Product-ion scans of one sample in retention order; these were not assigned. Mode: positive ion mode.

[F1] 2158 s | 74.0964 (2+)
dominant (33-100%): [74.0965]
intermediate (8-33%): [57.0338; 56.0498]
minor (0-8%): [59.0368]

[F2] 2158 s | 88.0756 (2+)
dominant (33-100%): [88.0757]
intermediate (8-33%): [70.0652]
minor (0-8%): [72.9981; 60.0447; 71.0492; 56.0498; 71.0685]

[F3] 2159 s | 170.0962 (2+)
dominant (33-100%): [170.0965]
intermediate (8-33%): [111.0917; 93.0573]
minor (0-8%): [92.0495; 70.0652; 112.0757; 175.9719]

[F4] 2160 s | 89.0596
dominant (33-100%): [89.0597]
intermediate (8-33%): [72.0444]
minor (0-8%): [58.0290; 86.9604; 85.0824]

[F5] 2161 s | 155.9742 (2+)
dominant (33-100%): [150.9689; 132.9583]
intermediate (8-33%): [111.9844; 70.9579; 88.9684; 129.9950]
minor (0-8%): [155.9743; 173.9849; 90.9477; 72.9371; 168.9797; 58.0655]

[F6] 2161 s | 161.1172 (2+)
dominant (33-100%): [87.0441; 133.0649; 105.0698; 119.0855; 133.1013]
intermediate (8-33%): [119.9677; 118.9675; 119.0188; 57.0701; 91.0542; 119.9713]
minor (0-8%): [154.9648; 59.0495; 59.0607; 143.0860; 149.6873; 117.0701; 61.2012; 103.9135; 126.4534; 63.8358; 55.0545; 125.4580; 81.0700; 91.9711; 87.0816; 61.5594; 60.1316]

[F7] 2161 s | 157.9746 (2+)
dominant (33-100%): [116.9719; 152.9693]
intermediate (8-33%): [98.9753; 116.9859; 134.9587; 131.9955]
minor (0-8%): [93.9560; 57.9351; 134.9966; 75.9453; 170.9798; 175.9853; 98.9613]

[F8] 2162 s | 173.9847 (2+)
dominant (33-100%): [150.9689; 132.9583; 131.9743; 149.9848; 111.9844; 155.9742]
intermediate (8-33%): [173.9849; 129.9951; 70.9579; 90.9477]
minor (0-8%): [72.9370; 191.9951; 168.9796; 88.9684; 149.9612; 114.9477; 132.0810; 167.9716]

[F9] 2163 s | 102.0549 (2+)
dominant (33-100%): [56.0498]
intermediate (8-33%): [84.0444; 102.0550; 60.0446; 60.0810; 58.0735; 57.0702]
minor (0-8%): [74.0601; 84.0809; 58.0654]

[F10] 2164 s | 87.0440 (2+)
dominant (33-100%): [87.0441; 70.0652]
intermediate (8-33%): [59.0494]
minor (0-8%): [59.0606; 69.0336]

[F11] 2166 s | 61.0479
dominant (33-100%): [61.0480]
intermediate (8-33%): [61.0417]

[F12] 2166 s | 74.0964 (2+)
dominant (33-100%): [74.0964]
intermediate (8-33%): [57.0338; 56.0498]
minor (0-8%): [59.0368]

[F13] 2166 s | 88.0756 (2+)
dominant (33-100%): [88.0757]
intermediate (8-33%): [70.0652]
minor (0-8%): [72.9981; 60.0447; 71.0492; 56.0498]

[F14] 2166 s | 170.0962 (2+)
dominant (33-100%): [170.0965]
intermediate (8-33%): [111.0917; 93.0573; 92.0495]
minor (0-8%): [70.0652; 68.0496; 112.0757]

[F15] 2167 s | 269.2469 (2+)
dominant (33-100%): [139.0027; 57.0702; 157.0132]
intermediate (8-33%): [69.0700; 83.0856; 97.1012; 121.1013; 95.0856; 111.0077; 81.0699; 135.1169; 149.1325; 109.1013; 55.0546; 93.0700; 71.0856; 107.0856; 67.0544; 219.2104; 163.1482; 123.1169; 111.1168; 97.0648]
minor (0-8%): [125.0961; 85.1012; 111.0805; 237.2212; 251.1792]

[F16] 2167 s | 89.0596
dominant (33-100%): [89.0597]
minor (0-8%): [72.0444; 58.0290; 71.0686; 72.0810; 56.0446; 72.0137]

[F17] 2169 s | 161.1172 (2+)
dominant (33-100%): [87.0441; 133.0649]
intermediate (8-33%): [119.0855; 105.0700; 119.9676; 57.0701; 133.1012]
minor (0-8%): [155.9647; 81.0699; 118.9674; 59.0494; 154.9647; 119.0192; 148.7850; 85.0124; 151.7206; 138.7621; 85.0286; 88.6524; 108.8922; 88.1244; 54.0900; 125.3873; 132.0666; 55.0547; 66.1261; 58.2020; 52.0441]

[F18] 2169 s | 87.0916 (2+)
dominant (33-100%): [87.0917; 70.0652]
intermediate (8-33%): [59.0494]
minor (0-8%): [59.0606; 69.0336]

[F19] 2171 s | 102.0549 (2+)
dominant (33-100%): [56.0498]
intermediate (8-33%): [84.0444; 102.0550; 60.0447; 60.0810; 58.0735; 57.0702]
minor (0-8%): [74.0601; 84.0808; 58.0654]

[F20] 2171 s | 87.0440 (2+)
dominant (33-100%): [70.0652; 87.0441]
intermediate (8-33%): [59.0494; 59.0607]
minor (0-8%): [69.0336]

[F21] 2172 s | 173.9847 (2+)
dominant (33-100%): [150.9689; 132.9583; 131.9743; 149.9849; 111.9844; 155.9743]
intermediate (8-33%): [173.9850; 129.9951; 70.9579; 90.9478]
minor (0-8%): [191.9957; 72.9372; 88.9684; 132.0810; 114.9479; 149.9612; 168.9797; 113.9636]

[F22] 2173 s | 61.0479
dominant (33-100%): [61.0480]
intermediate (8-33%): [61.0417]

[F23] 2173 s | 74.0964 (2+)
dominant (33-100%): [74.0964]
intermediate (8-33%): [57.0338; 56.0498]
minor (0-8%): [91.6216; 59.0368]

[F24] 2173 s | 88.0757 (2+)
dominant (33-100%): [88.0757]
intermediate (8-33%): [70.0652]
minor (0-8%): [72.9981; 60.0446; 71.0492; 56.0498; 71.0686]

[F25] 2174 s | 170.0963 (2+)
dominant (33-100%): [170.0965]
intermediate (8-33%): [111.0917]
minor (0-8%): [92.0495; 93.0573; 70.0652; 68.0495; 175.9720; 59.0607]

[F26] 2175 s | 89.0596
dominant (33-100%): [89.0597]
intermediate (8-33%): [72.0444]
minor (0-8%): [58.0290; 71.0685; 51.9340]

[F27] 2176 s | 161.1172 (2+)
dominant (33-100%): [87.0441; 133.0648]
intermediate (8-33%): [105.0700; 119.0856; 133.1012; 119.9676]
minor (0-8%): [143.0859; 57.0701; 118.9675; 96.9953; 117.0698; 60.0446; 115.0544; 92.9555; 74.3233; 119.0188; 91.0541; 59.3854; 136.5230; 63.4692; 67.0543; 66.5569; 129.8808; 70.2949; 66.8799; 62.2369; 81.0700; 82.8401]

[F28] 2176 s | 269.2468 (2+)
dominant (33-100%): [139.0027; 157.0132; 57.0702]
intermediate (8-33%): [69.0700; 83.0855; 97.1012; 81.0699; 135.1169; 95.0855; 111.0077; 121.1012; 149.1326; 219.2106; 107.0855; 71.0856; 93.0699; 55.0546; 109.1012; 67.0544; 111.1169]
minor (0-8%): [97.0649; 163.1483; 123.1169; 85.1011; 111.0806; 125.0962; 79.0543; 251.1792]

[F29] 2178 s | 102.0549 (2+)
dominant (33-100%): [56.0498]
intermediate (8-33%): [84.0444; 102.0550; 60.0447; 60.0810; 58.0735; 57.0702]
minor (0-8%): [74.0601; 84.0808]

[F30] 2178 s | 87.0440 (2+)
dominant (33-100%): [87.0441; 70.0652]
intermediate (8-33%): [59.0494; 59.0606]
minor (0-8%): [69.0336; 58.0654]

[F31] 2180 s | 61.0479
dominant (33-100%): [61.0480]
intermediate (8-33%): [61.0417]

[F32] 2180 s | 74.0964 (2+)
dominant (33-100%): [74.0964; 57.0338]
intermediate (8-33%): [56.0498]
minor (0-8%): [59.0368]

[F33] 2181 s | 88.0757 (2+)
dominant (33-100%): [88.0757]
intermediate (8-33%): [70.0652]
minor (0-8%): [72.9981; 60.0447; 71.0492; 56.0498; 91.6234; 71.0685]

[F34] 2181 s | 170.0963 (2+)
dominant (33-100%): [170.0965]
intermediate (8-33%): [111.0917; 92.0495; 93.0573]
minor (0-8%): [70.0652; 68.0495; 59.0606]

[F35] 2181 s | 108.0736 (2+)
dominant (33-100%): [90.0631]
intermediate (8-33%): [80.0494; 72.0443; 62.9998; 106.0732; 92.0575; 56.0066; 90.3372; 119.5031; 84.0017; 88.8854; 65.0625; 56.7991; 67.9437; 50.2756; 63.2509]
minor (0-8%): [74.5589; 71.1170; 64.7705]

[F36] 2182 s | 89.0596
dominant (33-100%): [89.0597]
intermediate (8-33%): [72.0444]
minor (0-8%): [58.0290; 72.0809]

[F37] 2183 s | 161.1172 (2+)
dominant (33-100%): [87.0441; 133.0649]
intermediate (8-33%): [105.0700; 133.1013; 119.0856; 57.0701; 119.9677; 91.6225]
minor (0-8%): [91.0543; 118.9674; 69.0700; 59.0494; 60.5256; 173.7824; 121.9086; 143.0361; 69.9897; 133.9521; 53.7207; 145.6727; 63.2440; 104.2802; 104.2969; 85.3613; 93.4478; 96.9955; 90.7421; 82.8629]

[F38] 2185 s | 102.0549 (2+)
dominant (33-100%): [56.0498]
intermediate (8-33%): [84.0444; 102.0550; 60.0446; 58.0735; 60.0810; 57.0702]
minor (0-8%): [74.0600; 84.0808; 58.0654]

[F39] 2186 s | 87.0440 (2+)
dominant (33-100%): [87.0441; 70.0652]
intermediate (8-33%): [59.0494; 59.0607]
minor (0-8%): [69.0335]

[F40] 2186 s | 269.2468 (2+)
dominant (33-100%): [139.0026; 157.0132; 57.0702]
intermediate (8-33%): [69.0700; 83.0855; 97.1012; 121.1012; 95.0855; 111.0077; 135.1168; 81.0699; 107.0856; 109.1012; 149.1325; 71.0856; 93.0699; 55.0545; 97.0648; 219.2108; 67.0543]
minor (0-8%): [111.1169; 111.0805; 123.1168; 85.1012; 163.1481; 237.2211; 125.0963; 68.9972]

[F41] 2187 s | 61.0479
dominant (33-100%): [61.0480]
intermediate (8-33%): [61.0417]

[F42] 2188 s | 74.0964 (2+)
dominant (33-100%): [74.0964]
intermediate (8-33%): [57.0338; 56.0498]
minor (0-8%): [59.0368]

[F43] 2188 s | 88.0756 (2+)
dominant (33-100%): [88.0757]
intermediate (8-33%): [70.0652]
minor (0-8%): [72.9981; 60.0446; 71.0492; 56.0498; 71.0685]

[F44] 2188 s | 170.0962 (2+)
dominant (33-100%): [170.0965]
intermediate (8-33%): [111.0917; 92.0495; 93.0573]
minor (0-8%): [70.0652; 175.9720; 68.0495; 59.0606]

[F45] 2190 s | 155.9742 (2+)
dominant (33-100%): [150.9689; 132.9583; 111.9844]
intermediate (8-33%): [70.9579; 88.9684; 129.9951; 155.9742]
minor (0-8%): [90.9477; 72.9371; 173.9848; 114.9476]

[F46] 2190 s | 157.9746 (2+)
dominant (33-100%): [116.9719; 152.9692]
intermediate (8-33%): [98.9753; 116.9859; 131.9954; 134.9586]
minor (0-8%): [57.9351; 93.9559; 134.9965; 170.9797; 175.9853; 75.9453; 98.9613]

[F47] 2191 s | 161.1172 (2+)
dominant (33-100%): [87.0441; 133.0648; 133.1012; 119.0856]
intermediate (8-33%): [105.0699; 119.9676; 57.0701]
minor (0-8%): [119.0191; 118.9673; 59.0494; 119.9713; 117.0700; 96.9953; 91.0541; 143.0859; 91.6225; 144.1017; 146.0727; 105.0336; 101.0711; 118.3191; 142.7839; 129.3651; 109.2158; 119.4064; 101.5383; 94.9030; 86.4026]

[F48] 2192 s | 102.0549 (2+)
dominant (33-100%): [56.0498]
intermediate (8-33%): [84.0444; 102.0550; 60.0446; 60.0810; 58.0735; 57.0702]
minor (0-8%): [74.0600; 84.0808]

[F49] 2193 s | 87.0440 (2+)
dominant (33-100%): [87.0441; 70.0652]
intermediate (8-33%): [59.0494]
minor (0-8%): [59.0606; 69.0335]

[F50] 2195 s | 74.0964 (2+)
dominant (33-100%): [74.0964]
intermediate (8-33%): [57.0338; 56.0498]
minor (0-8%): [59.0368]

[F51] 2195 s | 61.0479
dominant (33-100%): [61.0480]
intermediate (8-33%): [61.0417]

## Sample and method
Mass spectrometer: Thermo Exactive Plus Orbitrap
Method: HILIC, positive mode
Run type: blank
Data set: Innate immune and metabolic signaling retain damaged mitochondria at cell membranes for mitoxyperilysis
